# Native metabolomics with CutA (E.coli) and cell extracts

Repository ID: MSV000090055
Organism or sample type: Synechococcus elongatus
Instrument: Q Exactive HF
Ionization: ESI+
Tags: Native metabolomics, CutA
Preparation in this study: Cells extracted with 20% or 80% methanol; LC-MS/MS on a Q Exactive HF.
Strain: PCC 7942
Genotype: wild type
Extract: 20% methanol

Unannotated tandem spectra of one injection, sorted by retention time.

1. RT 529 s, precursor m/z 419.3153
57.0706, 56
71.0861, 100
85.1017, 58
149.0234, 93

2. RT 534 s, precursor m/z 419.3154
57.0706, 48
71.0861, 100
85.1017, 45
149.0233, 82
303.3273, 11

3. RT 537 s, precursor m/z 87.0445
53.0029, 6
55.0550, 11
56.9655, 43
59.0499, 16
69.0705, 100
84.0157, 7
87.0446, 86

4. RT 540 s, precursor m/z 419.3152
57.0706, 54
71.0862, 100
85.1017, 51
149.0234, 96
303.3316, 12

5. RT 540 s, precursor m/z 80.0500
53.0029, 65
53.9979, 11
80.0500, 100

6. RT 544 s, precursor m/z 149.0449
65.0392, 35
73.0474, 53
75.0267, 25
76.9786, 13
91.0578, 100
93.0367, 42
111.0443, 11
112.1067, 11
121.0198, 12
121.0285, 71
121.0388, 22
149.0445, 70

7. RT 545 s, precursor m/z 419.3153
57.0705, 42
71.0861, 100
85.1017, 43
149.0233, 76

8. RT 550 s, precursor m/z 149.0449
65.0391, 33
73.0475, 42
75.0266, 35
91.0579, 100
93.0369, 39
110.0175, 10
121.0285, 52
121.0388, 17
149.0445, 59

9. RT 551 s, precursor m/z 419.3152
57.0705, 49
71.0861, 100
85.1017, 43
149.0234, 82

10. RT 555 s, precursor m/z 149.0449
64.9982, 10
65.0393, 17
73.0474, 43
75.0268, 25
91.0577, 100
93.0374, 48
114.8541, 10
121.0287, 55
149.0447, 47

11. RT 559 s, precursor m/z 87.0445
53.0029, 6
55.0549, 13
56.9654, 40
59.0498, 20
69.0705, 100
84.0154, 7
87.0445, 85

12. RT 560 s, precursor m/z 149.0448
65.0391, 23
73.0473, 39
75.0266, 27
91.0579, 100
93.0375, 53
111.0448, 16
114.0736, 12
121.0287, 65
149.0441, 54

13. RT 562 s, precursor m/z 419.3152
57.0706, 52
71.0861, 100
85.1017, 44
149.0233, 86

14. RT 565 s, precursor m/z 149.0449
65.0392, 21
73.0473, 43
75.0266, 33
91.0580, 100
91.8865, 9
93.0374, 55
93.0703, 10
121.0286, 58
145.8850, 9
149.0446, 60

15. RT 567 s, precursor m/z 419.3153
57.0706, 50
71.0862, 100
85.1017, 45
149.0234, 78

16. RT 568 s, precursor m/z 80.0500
53.0029, 62
53.9981, 13
80.0500, 100

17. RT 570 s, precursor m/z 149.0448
65.0392, 24
73.0474, 53
75.0269, 26
91.0579, 100
93.0367, 35
121.0289, 73
121.0374, 18
134.0846, 11
149.0446, 64

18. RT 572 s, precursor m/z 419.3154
57.0705, 54
71.0861, 100
85.1017, 52
149.0233, 85
219.8298, 15

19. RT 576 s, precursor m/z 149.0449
59.9918, 8
65.0391, 21
73.0472, 34
75.0269, 20
85.0098, 8
91.0578, 100
93.0373, 38
121.0284, 49
121.0388, 18
149.0445, 48

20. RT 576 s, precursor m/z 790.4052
71.0496, 5
83.0496, 9
101.0601, 5
175.0156, 31
231.0780, 7
275.0672, 11
331.1304, 100
387.1927, 54

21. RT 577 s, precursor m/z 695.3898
73.0291, 5
89.0602, 11
309.2037, 64
409.1747, 100
459.7329, 4

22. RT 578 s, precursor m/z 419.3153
57.0706, 44
71.0861, 100
85.1018, 43
149.0234, 86
303.3088, 6
303.3471, 6

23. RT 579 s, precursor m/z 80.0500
53.0029, 59
53.9980, 11
80.0500, 100

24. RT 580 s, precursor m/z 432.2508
57.0707, 5
71.0497, 6
83.0500, 14
133.0651, 10
134.0685, 8
175.0156, 47
231.0780, 10
275.0674, 14
303.3409, 9
331.1300, 100
387.1929, 23

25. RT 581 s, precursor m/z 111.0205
55.0550, 28
69.0704, 34
70.0657, 100
74.9188, 8
88.0047, 95
97.0097, 32

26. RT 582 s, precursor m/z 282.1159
57.0342, 12
73.0654, 100
134.0961, 16
150.9682, 6
268.0007, 15

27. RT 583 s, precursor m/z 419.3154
57.0706, 44
71.0862, 100
85.1017, 44
149.0233, 75
219.8360, 12

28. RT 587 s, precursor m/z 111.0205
55.0549, 14
69.0705, 21
70.0657, 100
88.0047, 44
93.0703, 7
97.0099, 31
97.1194, 6

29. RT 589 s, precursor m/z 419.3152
57.0706, 54
71.0861, 100
85.1018, 47
149.0234, 85

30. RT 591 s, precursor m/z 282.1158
73.0654, 100
134.0966, 9
224.2179, 5
267.9990, 12

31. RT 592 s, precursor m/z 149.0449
64.9820, 11
65.0391, 35
73.0473, 43
75.0268, 13
91.0580, 100
93.0367, 50
93.0694, 10
121.0285, 69
121.0387, 19
149.0449, 73

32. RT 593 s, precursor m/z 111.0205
55.0548, 10
69.0705, 18
70.0658, 100
88.0046, 45
93.0702, 7
97.0099, 23

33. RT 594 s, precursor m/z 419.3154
57.0705, 45
71.0861, 100
85.1017, 46
149.0234, 92
303.3299, 13

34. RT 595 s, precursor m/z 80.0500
53.0029, 63
53.9982, 13
80.0500, 100

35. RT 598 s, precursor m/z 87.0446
55.0549, 18
56.9655, 18
59.0498, 19
69.0705, 100
87.0445, 98

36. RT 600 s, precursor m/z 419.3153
57.0705, 47
71.0861, 100
85.1018, 44
149.0233, 81

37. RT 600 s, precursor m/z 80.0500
53.0029, 62
53.9982, 12
80.0500, 100

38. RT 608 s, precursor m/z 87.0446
53.0027, 5
55.0549, 19
56.9654, 14
59.0498, 26
67.0550, 5
69.0705, 100
87.0446, 92

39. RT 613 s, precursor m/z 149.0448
50.0627, 10
58.0001, 11
65.0392, 26
73.0474, 54
75.0266, 31
91.0580, 100
93.0373, 63
93.0698, 20
107.0845, 12
121.0292, 71
121.0387, 20
149.0449, 47

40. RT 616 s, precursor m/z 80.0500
53.0029, 67
53.9981, 14
80.0500, 100

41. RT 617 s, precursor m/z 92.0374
52.0188, 100
59.9308, 12
65.0265, 6
66.0222, 9
89.0026, 46
90.0013, 14

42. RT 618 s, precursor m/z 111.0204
55.0548, 15
69.0705, 27
70.0657, 100
88.0047, 54
93.0703, 6
97.0099, 27

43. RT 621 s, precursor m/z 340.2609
57.0705, 11
74.0970, 100
98.9845, 29

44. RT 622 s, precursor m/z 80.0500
53.0029, 61
53.9982, 11
80.0500, 100

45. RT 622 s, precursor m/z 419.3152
57.0706, 54
71.0861, 100
85.1016, 45
149.0234, 86
226.0493, 6

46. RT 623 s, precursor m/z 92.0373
52.0189, 100
59.9308, 13
65.0265, 11
80.9378, 6
89.0023, 39
90.0008, 8

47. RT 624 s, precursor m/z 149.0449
51.9416, 9
65.0392, 30
73.0475, 49
75.0266, 19
91.0578, 100
93.0370, 30
121.0284, 70
121.0386, 18
149.0449, 40

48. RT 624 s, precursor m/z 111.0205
55.0549, 11
69.0705, 18
70.0658, 100
88.0047, 63
91.0547, 5
93.0696, 6
97.0098, 35

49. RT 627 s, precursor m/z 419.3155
57.0706, 51
71.0862, 100
85.1017, 48
149.0233, 87

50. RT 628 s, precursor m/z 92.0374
52.0189, 100
59.9308, 9
65.0265, 10
73.0888, 5
89.0024, 40

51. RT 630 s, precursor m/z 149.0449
65.0392, 38
73.0471, 37
75.0265, 25
81.9681, 13
81.9735, 12
91.0581, 100
93.0367, 51
93.0703, 19
121.0285, 91
121.0385, 23
141.9266, 14
149.0447, 70

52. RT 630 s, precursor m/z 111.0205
55.0549, 11
69.0705, 14
70.0658, 100
83.0611, 5
88.0047, 59
97.0100, 32

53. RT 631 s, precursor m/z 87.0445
53.0028, 7
55.0549, 21
56.9655, 13
59.0499, 23
69.0705, 99
87.0445, 100

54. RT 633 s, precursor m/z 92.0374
52.0189, 100
59.9309, 10
65.0266, 10
89.0025, 28
90.0010, 7

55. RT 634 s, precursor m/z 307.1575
88.9605, 4
197.0115, 20
198.9905, 18
213.0066, 35
214.9863, 52
225.0431, 14
229.0016, 100
230.9805, 7
232.9958, 18
239.0574, 11
241.0374, 11
247.0127, 32
248.9899, 7
255.0525, 12
257.0323, 21
307.1553, 8

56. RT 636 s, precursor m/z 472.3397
57.0706, 15
74.0970, 100
83.0862, 5
101.0966, 8
199.0731, 15
299.1612, 7

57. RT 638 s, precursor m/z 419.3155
57.0705, 52
71.0862, 100
85.1017, 55
149.0234, 91
303.3237, 15

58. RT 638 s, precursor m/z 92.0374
52.0189, 100
59.9311, 11
65.0266, 14
89.0024, 28
90.0014, 9

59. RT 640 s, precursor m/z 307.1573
85.9608, 4
197.0116, 19
198.9917, 18
213.0064, 39
214.9860, 55
221.0158, 12
225.0419, 12
229.0014, 100
230.9800, 12
232.9966, 23
239.0589, 12
241.0376, 15
247.0128, 26
248.9906, 8
255.0518, 6
257.0321, 19
267.0897, 5
275.0430, 6
283.0813, 4
307.1584, 7

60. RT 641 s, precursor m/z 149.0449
65.0392, 31
73.0474, 44
75.0266, 28
91.0578, 93
93.0371, 48
93.0539, 12
93.0702, 15
111.8587, 12
121.0288, 100
121.0374, 17
149.0452, 54

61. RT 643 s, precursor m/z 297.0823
54.0704, 4
69.0706, 6
73.0474, 21
81.0705, 8
91.0580, 30
95.0857, 9
109.1014, 4
225.0430, 14
265.0194, 7
266.9991, 38
281.0515, 23
282.9955, 5
283.0304, 100

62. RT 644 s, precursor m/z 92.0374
52.0189, 100
53.0085, 4
59.9307, 10
65.0265, 11
66.0219, 5
76.9342, 5
89.0026, 27

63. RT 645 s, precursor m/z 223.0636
57.0706, 14
73.0474, 15
91.0576, 27
95.0862, 7
149.0232, 100
167.0339, 9
207.0329, 16
209.0109, 9
209.7982, 6
223.0628, 59
